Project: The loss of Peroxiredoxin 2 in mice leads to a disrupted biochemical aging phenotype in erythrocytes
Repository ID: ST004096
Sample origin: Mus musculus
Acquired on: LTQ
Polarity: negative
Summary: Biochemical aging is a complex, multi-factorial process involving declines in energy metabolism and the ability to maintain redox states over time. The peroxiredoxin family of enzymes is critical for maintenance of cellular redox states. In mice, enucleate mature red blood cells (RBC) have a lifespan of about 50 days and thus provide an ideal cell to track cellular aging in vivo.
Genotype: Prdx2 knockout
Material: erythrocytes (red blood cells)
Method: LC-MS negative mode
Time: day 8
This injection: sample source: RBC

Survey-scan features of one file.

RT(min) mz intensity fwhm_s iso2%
6.45 266.4 2.0e3 10 -
6.45 377.6 1.8e3 3 -
6.45 467.0 1.6e3 3 -
6.45 597.4 1.5e3 4 -
6.45 501.8 1.5e3 2 -
6.45 497.0 1.4e3 6 -
6.45 651.8 1.4e3 4 -
6.45 459.7 1.3e3 6 -
6.46 446.7 2.0e3 7 -
6.46 373.7 1.9e3 4 -
6.46 586.1 1.3e3 4 -
6.46 618.6 1.3e3 2 -
6.47 466.3 2.0e3 3 -
6.47 617.5 1.7e3 3 -
6.47 441.5 1.6e3 6 -
6.47 450.6 1.5e3 6 -
6.47 508.7 1.5e3 3 -
6.48 419.8 1.7e3 6 -
6.48 399.2 1.6e3 4 -
6.48 276.2 1.5e3 6 -
6.48 459.3 1.5e3 6 -
6.48 498.8 1.3e3 5 -
6.48 416.1 1.8e3 6 -
6.48 457.3 1.4e3 3 -
6.49 378.0 1.8e3 3 -
6.49 530.6 1.5e3 5 -
6.49 376.4 1.3e3 10 -
6.49 500.0 1.3e3 5 -
6.50 456.5 1.7e3 6 -
6.50 349.0 1.5e3 3 -
6.50 342.9 1.5e3 9 -
6.50 554.4 1.4e3 1 -
6.50 476.0 1.3e3 4 -
6.50 330.6 4.2e3 5 -
6.50 401.4 1.8e3 4 -
6.50 560.3 1.6e3 3 -
6.50 550.0 1.5e3 6 -
6.50 487.7 1.3e3 2 -
6.51 624.9 1.4e3 4 -
6.52 350.6 2.0e3 4 -
6.52 340.8 1.7e3 7 -
6.52 366.3 1.6e3 4 -
6.52 718.2 1.3e3 3 -
6.53 404.6 1.8e3 3 -
6.53 412.8 1.7e3 2 -
6.53 392.7 1.7e3 3 -
6.53 418.1 1.5e3 5 -
6.53 514.3 1.3e3 4 -
6.53 401.1 1.3e3 3 -
6.53 357.3 1.3e3 4 -
6.53 296.5 2.1e3 6 -
6.53 329.8 1.3e3 2 -
6.54 332.8 2.4e3 6 -
6.54 352.2 1.8e3 8 -
6.54 430.9 1.8e3 5 -
6.54 400.0 1.6e3 2 -
6.54 573.7 1.4e3 5 -
6.54 519.9 1.3e3 3 -
6.54 571.0 1.3e3 3 -
6.55 245.3 3.0e3 9 -
6.55 374.4 1.9e3 3 -
6.55 301.9 1.5e3 3 -
6.55 478.7 1.5e3 3 -
6.56 338.8 1.8e3 7 -
6.56 295.2 2.3e3 7 -
6.56 398.8 1.6e3 8 -
6.56 646.1 1.3e3 5 -
6.57 363.3 4.5e3 7 -
6.57 479.5 1.4e3 5 -
6.58 228.3 4.9e3 21 -
6.59 578.9 1.3e3 2 -
6.59 310.6 1.3e3 2 -
6.60 106.3 1.3e4 10 -
6.60 244.3 3.7e3 2 -
6.60 250.4 3.0e3 8 -
6.60 270.3 2.5e3 11 -
6.60 258.3 2.1e3 5 -
6.60 313.0 1.7e3 6 -
6.62 274.5 1.4e3 6 -
6.63 351.2 3.2e3 10 -
6.63 309.3 1.6e3 2 -
6.63 354.9 1.6e3 5 -
6.63 713.6 1.3e3 4 -
6.64 244.8 3.1e3 4 -
6.64 370.8 1.3e3 7 -
6.65 328.6 4.8e3 13 -
6.65 216.2 1.3e3 5 -
6.66 328.3 2.4e3 5 -
6.67 315.2 1.9e3 3 -
6.68 216.5 2.5e3 4 -
6.68 286.4 2.4e3 4 -
6.69 316.4 2.9e3 4 -
6.69 378.6 1.3e3 7 -
6.70 250.3 1.8e3 11 -
6.70 338.2 1.4e3 5 -
6.70 474.6 1.3e3 3 -
6.71 376.4 1.3e3 3 -
6.72 315.8 2.5e3 4 -
6.72 276.2 1.4e3 3 -
6.72 234.1 1.4e3 3 -
